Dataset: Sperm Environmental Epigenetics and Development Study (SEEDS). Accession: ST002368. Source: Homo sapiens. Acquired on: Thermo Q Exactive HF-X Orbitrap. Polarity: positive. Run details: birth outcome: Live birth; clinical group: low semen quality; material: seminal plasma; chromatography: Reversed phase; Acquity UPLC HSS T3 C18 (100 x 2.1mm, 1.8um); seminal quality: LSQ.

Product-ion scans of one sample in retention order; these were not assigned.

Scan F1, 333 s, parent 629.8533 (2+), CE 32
101.0705 18
105.0664 13
110.0713 100
129.0663 16
129.1022 90
130.0503 16
136.0764 18
147.0774 26
181.0599 12
186.1248 19
197.1299 12
201.1242 16
214.1571 15
216.1005 14
240.1358 12
302.8150 14
608.2702 15
612.2833 12
620.8383 27
621.3337 42
621.8403 13
729.9932 13

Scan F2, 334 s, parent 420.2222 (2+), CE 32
72.0809 22
84.0447 70
84.0809 22
86.0966 57
101.0707 32
110.0715 100
129.0668 17
129.1022 49
130.0657 27
132.1015 23
186.1245 9
197.1277 15
223.1548 27
242.1497 14
243.1345 24
251.1504 29
281.6425 15
414.2306 14
434.2170 10
451.2455 12
452.2232 19
580.2881 17

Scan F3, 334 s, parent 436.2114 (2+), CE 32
70.0655 45
70.9790 21
72.0813 62
84.0445 55
84.0809 28
86.0966 47
86.2391 25
88.0403 24
110.0715 100
112.0863 25
191.0211 22
225.1686 22
239.1500 35
243.1675 22
371.2004 27
559.7911 23
653.4821 22

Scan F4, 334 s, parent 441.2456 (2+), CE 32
70.0652 51
72.0809 62
84.0446 37
84.0816 15
86.0964 45
88.0390 14
101.0713 34
110.0715 100
127.0853 18
141.1028 17
147.0792 13
186.1245 30
200.1008 15
201.1237 62
239.1512 35
256.1785 15
384.2162 15
445.5614 23
445.9001 20
483.9091 19
516.9345 20
517.2581 15

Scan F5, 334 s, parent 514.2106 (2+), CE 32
72.0807 12
83.0604 4
84.0807 4
86.0963 11
93.0451 4
110.0714 100
111.0749 18
164.1185 8
186.1242 8
201.1238 6
209.1396 17
210.1427 8
237.1345 10
376.1613 6
462.2075 9
470.8875 12
505.2052 6
507.5835 8
507.9119 6
514.2076 20
651.8134 9
701.3524 6

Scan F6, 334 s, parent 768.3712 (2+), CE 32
110.0715 39
138.0665 3
164.1183 10
201.1230 2
209.1398 22
237.1346 12
253.0930 4
334.1512 4
352.1616 4
462.2450 3
590.3425 5
694.3145 3
695.3199 2
704.3262 4
714.3372 2
759.3669 6
759.8574 4
768.3745 100
842.4319 6
1184.5854 2
1299.6099 6
1300.6146 2

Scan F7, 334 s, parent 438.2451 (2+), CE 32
72.0808 19
84.0446 25
84.0811 10
88.0395 42
105.0658 16
110.0715 100
129.1023 20
133.0610 27
195.0868 9
216.0975 13
221.1032 10
387.8577 14
388.1980 9
393.8620 10
426.1965 10
431.8774 9
470.2464 11
525.7661 12
526.2674 10
534.7650 9
590.2990 9
608.3610 9

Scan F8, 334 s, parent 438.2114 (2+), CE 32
72.0809 21
84.0445 27
84.0809 11
86.0966 11
88.0395 45
105.0660 19
110.0715 100
129.1022 22
133.0607 25
167.0926 9
181.0615 9
195.0865 9
216.0966 15
221.1037 10
387.8577 11
412.1989 9
426.2003 9
426.5353 11
438.2159 15
470.2519 8
525.7659 10
590.2911 8

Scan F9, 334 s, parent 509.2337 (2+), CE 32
72.0807 50
84.0437 37
84.0799 34
86.0965 61
87.0544 40
110.0713 68
129.1029 47
186.1219 37
371.1785 34
435.6913 33
436.2054 29
444.7126 63
445.2031 22
447.3138 22
482.1864 30
491.2039 100
491.6863 44
499.2170 32
500.2054 40
500.7094 44
677.3312 35
719.3600 22

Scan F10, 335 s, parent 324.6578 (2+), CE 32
56.0500 21
74.0601 100
84.0444 64
84.0809 33
86.0967 45
110.0969 36
129.1023 15
132.1025 17
140.0721 17
155.1177 17
173.1295 19
203.1032 32
220.8852 17
267.1346 23
271.6430 20
280.6501 44
281.1504 16
284.1639 21
286.2168 20
302.8018 18
324.6608 24
415.2550 29

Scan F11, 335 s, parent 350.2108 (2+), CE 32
70.0653 100
72.0808 44
78.9730 10
84.0442 70
84.0803 12
101.0711 11
102.0539 24
130.0500 87
136.0764 22
147.0773 74
160.9637 10
234.1081 15
239.1512 98
256.1763 70
277.1784 10
341.2688 20
344.4609 16
369.2620 60
525.3533 16
535.3327 16
553.3384 27
554.3445 15

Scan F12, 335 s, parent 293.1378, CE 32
84.0814 29
116.0713 35
212.1415 69
220.8748 36
221.1462 100
235.1475 32
248.9001 34
262.9915 34
270.1343 46
293.1405 67

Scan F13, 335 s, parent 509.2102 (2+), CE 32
72.0808 25
84.0445 35
84.0811 20
86.0966 49
87.0553 13
101.0712 16
110.0719 43
129.1025 32
132.1025 11
186.1247 11
444.7132 13
447.3214 12
482.1959 7
491.1962 20
491.6949 8
500.2273 9
500.7265 7
509.2126 100
576.8109 8
640.8392 20
641.3494 11
719.3874 9

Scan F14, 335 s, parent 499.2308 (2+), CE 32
70.0654 20
72.0811 56
84.0446 31
84.0807 20
86.0965 21
102.0551 12
110.0708 50
129.1026 17
141.1032 13
169.0988 17
186.1235 69
187.1264 13
214.1192 34
302.7958 13
425.2145 19
433.7188 16
434.2238 100
434.7158 17
490.2259 46
490.7280 22
974.4991 29
975.4932 12

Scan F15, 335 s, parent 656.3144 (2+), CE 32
93.0451 9
101.0712 9
110.0712 71
129.1028 13
133.0602 6
136.0768 8
167.0947 4
185.0922 5
196.1453 11
204.0869 6
244.0920 7
343.1604 4
430.1791 5
581.2722 14
581.6085 10
598.7924 7
612.8007 9
647.3093 6
656.3154 100
802.4380 13

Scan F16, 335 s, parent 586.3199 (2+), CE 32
84.0446 16
84.0808 34
86.0965 20
101.0708 8
102.0547 6
110.0713 59
129.1023 88
130.0503 9
130.1051 5
147.0771 14
186.1246 14
187.1441 17
201.1240 6
234.1101 10
240.1348 9
419.2216 6
490.2627 7
532.0160 7
565.2974 8
583.3080 9
586.3176 100
589.3236 6

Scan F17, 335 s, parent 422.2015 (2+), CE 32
60.0447 11
70.0649 44
72.0810 27
84.0446 32
84.0807 28
86.0966 29
88.0387 11
105.0665 17
110.0709 100
120.0811 60
129.1023 26
156.0764 12
173.1287 36
186.0894 11
186.1238 21
201.1245 15
216.0981 12
231.1133 27
350.2310 24
357.6684 15
403.8499 13
631.3587 12

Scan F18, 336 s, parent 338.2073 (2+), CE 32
55.0543 29
72.0812 84
84.0443 100
84.0810 49
88.0399 44
100.0762 42
102.0558 61
110.0709 51
210.0514 32
219.8695 26
226.5963 33
256.1875 41
261.6203 39
275.6187 26
293.8024 35
294.1342 28
303.1344 31
303.4667 34
304.1426 29
318.1429 44
347.1727 40
441.7057 29

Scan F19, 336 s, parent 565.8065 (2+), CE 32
84.0445 10
84.0809 38
110.0719 11
110.0967 12
129.1024 100
130.0501 13
147.0767 20
155.1180 9
185.0919 13
186.1239 30
229.1184 11
234.1092 19
257.1088 9
419.2267 11
454.2662 11
490.2632 15
521.8000 68
522.2991 34
543.8115 86
544.3137 40
589.3306 17
702.4133 10

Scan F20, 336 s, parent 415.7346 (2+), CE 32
72.0808 70
84.0444 52
84.0811 31
86.0965 100
102.0550 28
110.0719 32
129.1025 78
147.1137 24
167.0807 14
185.1654 24
195.0784 20
226.1202 19
231.1006 19
241.0844 22
244.1297 18
259.0931 15
261.1556 56
354.1683 28
360.2239 73
425.2453 14
459.2950 34
572.3793 17

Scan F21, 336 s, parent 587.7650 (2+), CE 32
84.0446 65
84.0810 50
86.0968 27
101.0715 26
102.0550 25
110.0717 87
129.1018 82
130.0500 79
147.0763 100
186.1237 21
199.0710 17
217.0831 27
234.1098 71
240.1377 16
243.0978 32
271.0941 32
328.1152 46
363.1636 21
566.2822 16
582.2284 20
704.3607 26
897.4377 23

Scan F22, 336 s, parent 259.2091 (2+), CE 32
58.0652 24
60.0813 7
84.0808 23
85.0285 72
86.0320 31
97.0643 7
98.0963 7
112.1122 37
127.0501 6
164.8988 11
183.9136 10
199.0974 9
200.1008 29
202.9119 8
213.1609 10
218.8683 20
220.8841 7
244.9292 11
250.6961 100
251.1976 35
389.2801 27
460.3496 9

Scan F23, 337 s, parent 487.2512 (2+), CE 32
70.0653 9
72.0809 42
84.0448 25
84.0812 16
88.0394 13
110.0715 25
127.0872 11
129.1030 13
141.1037 14
169.0985 14
186.1240 100
186.1589 10
201.1251 15
214.1200 33
229.1202 9
480.5640 13
480.8990 17
532.2700 21
545.7298 8
661.3158 20
760.3819 50
761.3746 10

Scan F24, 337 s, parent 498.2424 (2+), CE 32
70.0653 15
72.0809 100
84.0445 60
84.0807 27
86.0965 86
101.0710 27
102.0550 31
110.0715 74
129.1020 31
130.0500 28
140.0700 12
147.0767 23
185.1653 39
213.1592 11
492.9933 10
493.2419 15
524.2653 17
524.5977 22
557.2846 12
557.6213 12
564.0359 18
564.2714 12

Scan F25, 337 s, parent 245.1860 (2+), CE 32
70.0655 7
86.0965 100
104.1081 7
113.0346 21
120.0819 8
132.1021 7
136.9046 6
150.9212 4
164.9004 7
183.9122 26
185.9298 4
199.1807 4
199.9450 9
201.9259 8
203.8824 4
212.9464 5
213.9609 7
217.9553 7
218.8690 10
220.8853 7
231.9682 6
245.1884 8

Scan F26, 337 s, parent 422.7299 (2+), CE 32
70.0654 4
72.0809 48
87.0553 5
88.0394 13
127.0867 15
141.1023 19
169.0972 18
175.1191 4
183.1132 4
186.1238 100
187.1292 5
201.1235 10
214.1183 27
229.1187 9
239.1508 5
274.1872 7
287.1338 8
403.2298 22
502.2984 4
532.2732 18
631.3412 45
632.3444 11

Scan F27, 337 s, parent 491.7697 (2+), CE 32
84.0808 9
86.0965 31
87.0553 10
88.0396 10
110.0715 58
120.0655 9
129.1023 21
141.1022 8
156.1020 7
183.1133 8
201.1237 100
202.1263 7
229.1189 18
266.1612 16
319.1955 12
343.1602 10
377.7137 11
432.2410 13
456.2583 10
483.2613 8
491.7698 76
754.4215 8

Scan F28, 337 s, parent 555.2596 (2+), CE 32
84.0447 13
84.0810 12
101.0715 7
102.0551 9
110.0715 16
119.0497 8
129.1024 27
136.0759 100
137.0793 7
148.0757 7
193.0967 9
221.0927 21
233.1130 8
239.1518 10
240.1343 10
350.1328 7
355.1597 7
361.2093 11
496.7188 9
555.2612 27
760.3893 9
946.4544 8

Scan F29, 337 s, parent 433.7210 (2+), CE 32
70.0652 2
72.0809 5
86.0967 2
88.0392 2
110.0717 4
141.1026 2
169.0974 2
175.1187 2
186.1237 10
201.1239 5
214.1185 6
229.1187 2
274.1891 2
313.1901 2
369.1996 20
369.7014 6
403.2283 3
425.2091 3
433.7211 100
536.7430 3
715.4165 2
844.4612 4

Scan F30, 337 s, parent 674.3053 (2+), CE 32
101.0709 56
102.0553 29
106.0495 25
110.0725 61
129.1020 52
133.0614 30
175.0725 33
185.1645 44
193.0830 66
216.0972 47
231.0967 47
241.0832 39
259.0927 100
270.1111 30
327.1309 56
354.1683 50
372.1775 90
381.1774 27
453.2331 31
471.2464 45
542.2869 32
599.7885 27

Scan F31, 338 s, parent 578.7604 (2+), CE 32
84.0446 49
84.0812 39
86.0966 21
101.0719 21
110.0715 100
129.1019 36
130.0502 61
136.0769 19
147.0769 71
159.0776 37
217.0821 20
234.1097 54
252.1358 27
363.1682 29
381.1757 31
407.1516 17
425.1681 29
572.2753 17
572.6016 30
773.8744 17
780.3364 21
879.4294 14

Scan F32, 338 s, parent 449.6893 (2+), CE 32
70.0653 8
72.0810 33
84.0448 7
110.0717 16
169.0984 8
186.1237 25
214.1190 8
278.6133 7
367.6492 7
376.1640 21
376.6612 10
377.1475 8
379.1090 8
385.1689 29
385.6704 9
397.6845 31
398.1859 14
405.6562 20
406.1627 8
440.6817 17
441.1769 17
449.6898 100

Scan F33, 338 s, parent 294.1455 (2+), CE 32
72.0808 49
84.0445 41
88.0393 20
102.0546 29
120.0807 23
166.0864 24
213.1495 100
213.6507 25
222.1540 40
226.5950 72
236.1499 36
240.5941 25
250.7865 22
251.7905 45
260.1184 25
271.1412 30
279.4705 57
288.8002 39
294.1481 66
325.1500 23
347.1653 45
377.1802 39

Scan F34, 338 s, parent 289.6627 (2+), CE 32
57.0348 76
62.2903 76
187.5528 89
234.1607 89
280.0953 89
560.2927 100

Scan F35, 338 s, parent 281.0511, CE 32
73.0466 25
88.0757 100
208.8842 8
234.9534 9
238.9509 13
248.9016 11
248.9712 23
253.8783 10
265.0197 34
266.9347 14
266.9991 45

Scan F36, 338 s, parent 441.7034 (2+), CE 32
70.0652 8
72.0811 16
84.0441 5
110.0716 9
112.0866 5
115.0870 4
185.1042 5
186.1227 10
214.1202 5
226.5956 9
338.1636 5
338.6547 14
339.1534 7
347.1656 64
347.6636 27
368.1771 39
368.6747 16
377.1822 63
377.6837 20
432.6956 8
433.1941 9
441.7034 100

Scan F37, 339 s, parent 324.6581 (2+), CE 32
64.8964 34
74.0600 100
84.0449 89
84.0805 62
86.0967 41
110.0965 58
169.0609 45
169.3380 41
280.6540 52
296.6718 39

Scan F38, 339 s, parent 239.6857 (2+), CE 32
79.6262 3
81.0702 4
84.0809 4
131.1176 6
144.0811 100
145.0840 10
165.1141 3
168.9777 4
169.0076 3
179.0664 4
181.9163 8
194.9620 4
196.9796 3
206.9577 6
209.0691 5
224.9664 12
225.0468 61
225.9430 3
226.0458 12
227.0234 16
242.0379 6
259.0479 5

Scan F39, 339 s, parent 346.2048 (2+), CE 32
60.0810 7
84.0809 100
85.0285 34
107.0857 11
110.0708 18
121.1011 9
129.1024 7
136.0758 5
149.0958 12
156.0773 21
167.1076 5
213.0997 8
315.1973 10
319.6829 17
320.1846 6
328.6862 38
329.1892 13
337.2026 24
337.6929 25
341.1975 8
527.2791 9
545.2965 15

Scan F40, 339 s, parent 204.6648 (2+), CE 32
58.0655 8
84.0444 18
84.9597 8
85.0284 10
112.1121 10
113.1152 9
124.0946 12
126.0553 58
129.1389 11
130.0950 26
130.1412 22
138.0541 15
144.0662 11
144.9954 8
149.0234 9
172.9862 25
186.0765 10
187.0011 17
187.1460 20
190.9967 100
196.1525 44
196.6538 9

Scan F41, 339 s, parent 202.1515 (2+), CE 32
55.0547 37
72.0810 100
93.0701 15
95.0729 16
137.1021 51
140.5885 17
144.1097 87
149.1002 15
158.1072 60
158.6095 19
160.0140 21
163.1180 16
172.1202 21
173.9858 16
174.0512 21
184.1426 40
189.0023 27
193.1454 43
226.1234 16
260.1620 17
314.2102 44
331.2405 41

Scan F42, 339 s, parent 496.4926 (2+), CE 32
70.0653 37
72.0809 100
84.0445 66
84.0810 25
86.0965 97
101.0716 24
102.0552 28
110.0716 70
120.0811 14
129.1022 37
130.0504 25
140.0717 13
147.0771 19
156.0781 12
185.0928 12
185.1648 44
197.1310 13
231.1004 14
523.9249 20
556.9538 15
563.5347 31
563.7858 16

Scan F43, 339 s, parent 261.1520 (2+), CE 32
69.8457 3
76.0395 5
84.0808 4
86.0955 6
97.3149 3
110.0712 19
131.0854 6
132.1022 5
133.1018 5
177.6309 42
178.1317 10
192.1433 4
200.6317 10
206.1401 23
206.6417 5
215.1418 10
222.1593 8
229.1414 9
238.1493 100
238.6518 23
252.2045 4
382.2463 4

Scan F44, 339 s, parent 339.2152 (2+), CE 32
69.5795 14
84.0810 85
86.0966 19
110.0708 26
130.0867 17
156.0770 15
180.7704 13
196.1449 18
256.6877 13
257.1931 53
265.1922 26
279.1885 45
281.0987 24
288.2008 18
288.7126 15
302.7777 13
308.2100 14
310.7066 63
317.2190 24
336.2534 51
339.2190 100
489.9558 14

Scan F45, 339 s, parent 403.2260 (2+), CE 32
58.6231 25
72.0809 43
84.0809 100
86.0954 27
87.0553 26
88.0393 75
110.0706 82
129.1022 77
156.0791 44
274.1906 51
332.2219 57
351.1921 28
368.1905 30
385.7116 50
394.7185 61
506.2770 33
563.3063 66

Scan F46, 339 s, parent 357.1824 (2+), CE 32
50.9979 18
70.0659 27
84.0454 32
84.0808 24
86.0964 37
97.0287 24
116.0713 100
166.1163 20
196.1456 37
197.1308 37
214.1552 66
216.1102 35
222.6562 38
224.1411 29
225.1293 24
242.1477 36
269.6471 23
278.6469 80
330.7178 21
335.1874 90
335.6896 35
606.7811 20

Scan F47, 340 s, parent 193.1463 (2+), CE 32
55.0548 11
69.0701 8
72.0810 23
72.9370 25
84.9598 82
90.9479 16
115.0070 9
116.9623 24
118.9428 9
131.1017 8
132.9576 51
133.0176 24
144.1101 22
146.9681 16
147.9667 11
150.9691 13
160.9519 25
161.0121 100
164.9827 12
178.9635 24
179.0224 37
184.1419 21

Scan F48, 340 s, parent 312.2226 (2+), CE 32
55.1476 6
70.9257 6
84.0801 14
85.1498 7
86.9719 7
91.0541 11
99.8085 7
112.1120 8
149.0224 8
157.1539 9
281.0519 20
283.0305 13
299.0623 100

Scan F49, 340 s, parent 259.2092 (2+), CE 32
58.0655 19
84.0808 23
85.0285 20
97.9915 8
98.0965 7
112.1122 36
127.0508 8
142.0167 16
157.0866 11
160.0291 6
164.8997 8
175.0972 11
192.0338 11
202.9150 8
213.1621 12
218.8687 12
250.6960 100
251.1983 28
259.2110 82
277.0867 21
389.2792 21
460.3593 8

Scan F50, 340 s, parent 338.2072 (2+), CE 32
66.9306 44
78.0359 41
84.0805 53
90.0318 45
110.0704 100
226.8858 46
253.0681 51
358.5232 48
376.6949 48

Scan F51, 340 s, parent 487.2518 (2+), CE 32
70.0649 19
72.0804 47
84.0445 99
84.0808 56
86.0964 22
88.0391 20
101.0711 41
102.0550 24
110.0718 100
129.1029 62
169.0970 24
186.1233 77
195.0840 17
214.1194 34
468.8922 17
474.5569 35
474.8893 36
481.2220 21
532.2614 16
545.7286 44
546.2297 23
760.3771 34

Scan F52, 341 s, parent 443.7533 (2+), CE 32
70.0652 12
72.0807 22
84.0443 29
84.0808 45
86.0970 15
87.0549 12
88.0395 29
102.0552 16
110.0717 88
129.1028 57
133.0614 14
165.0892 10
209.1395 10
216.0987 13
217.1240 10
244.0917 17
313.1912 15
372.2155 11
425.2779 100
426.2824 17
439.4817 9
490.2157 12

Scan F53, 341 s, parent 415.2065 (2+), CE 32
70.0652 40
72.0810 80
76.3967 18
84.0446 42
84.0807 42
110.0717 66
120.0805 66
129.1022 100
136.0766 30
209.0938 20
239.1488 22
242.0744 23
313.1490 22
340.6744 23
409.8867 21
470.2121 20

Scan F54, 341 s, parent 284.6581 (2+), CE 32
57.9492 12
62.5335 14
77.6222 13
84.9606 17
86.0966 43
88.4909 12
91.0535 27
110.0716 21
138.0521 25
156.0765 40
180.8950 15
188.0694 100
201.2116 14
203.0930 20
287.0105 21
302.0620 21

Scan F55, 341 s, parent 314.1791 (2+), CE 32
51.2074 9
52.7039 9
63.7054 8
70.8115 8
79.5851 9
80.8159 10
91.0540 15
92.0573 14
95.0601 17
110.0715 34
255.0669 32
269.1800 54
269.6821 19
282.0535 27
292.1847 43
292.6888 10
300.0636 100
301.0573 16

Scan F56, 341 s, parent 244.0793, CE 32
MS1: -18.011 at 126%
58.0440 4
110.0693 4
149.9835 3
181.9168 8
185.9117 8
197.9447 3
226.0702 11
229.9314 6
230.0030 4
244.0771 100

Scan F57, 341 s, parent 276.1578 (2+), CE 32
55.4928 46
56.2291 42
58.7375 43
84.0809 60
217.6530 45
230.1418 93
253.1546 100
352.4235 47

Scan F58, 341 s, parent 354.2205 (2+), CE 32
51.8178 15
60.9288 13
70.1447 15
84.0808 53
110.0709 15
117.5076 15
156.0768 24
206.2092 17
257.1941 41
265.1924 34
265.6871 17
279.1858 72
279.6902 30
331.7248 21
345.2153 37
354.2241 100
551.3338 16

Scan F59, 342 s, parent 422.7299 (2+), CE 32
60.0447 7
70.0653 9
72.0809 100
84.0445 6
110.0715 14
112.0865 5
120.0809 24
171.1492 53
186.1252 5
187.1076 11
199.1441 16
231.1131 12
239.1519 6
241.1306 4
333.2259 5
350.2332 5
351.2378 25
403.2288 4
405.2842 16
416.1812 5
532.2745 22
647.3010 32

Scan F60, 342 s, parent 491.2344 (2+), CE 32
70.0653 1
72.0809 6
127.0864 1
141.1025 2
169.0977 2
186.1240 11
214.1186 4
239.1501 3
274.1873 1
353.1859 1
362.1908 3
378.2109 2
403.2320 2
417.7062 1
426.7134 11
427.2167 3
450.1977 5
482.7227 4
483.2245 1
491.2346 100
532.2740 7
959.4818 2

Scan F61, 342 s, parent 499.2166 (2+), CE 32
70.0653 5
72.0809 10
186.1241 12
214.1192 7
331.6457 12
340.1582 44
340.6587 12
351.1345 6
352.6577 7
361.1692 36
361.6690 12
370.1752 11
377.1512 5
394.1761 5
425.6904 9
426.1869 6
434.6959 20
435.1966 7
490.2126 13
490.7070 15
499.2174 100
537.2341 4

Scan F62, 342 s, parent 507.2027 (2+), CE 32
72.0809 81
112.0873 16
127.0865 18
141.1023 24
169.0977 23
186.1241 100
214.1188 39
369.1549 39
369.6560 15
410.1512 18
425.1245 15
433.2025 45
433.6761 47
434.1818 24
455.1969 81
455.6968 40
482.1389 22
498.1971 26
498.6925 19
507.2017 95
581.2031 26
701.2165 16

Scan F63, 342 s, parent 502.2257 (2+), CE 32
72.0809 7
87.0554 8
186.1241 6
352.1967 4
364.1773 6
373.1834 4
378.2130 5
428.6982 8
429.1975 3
437.7035 16
438.2040 5
450.1969 8
475.1879 7
475.6877 4
483.7005 3
484.1915 16
484.6922 8
493.2122 12
493.7135 10
502.2258 100
663.3397 5
705.3699 4
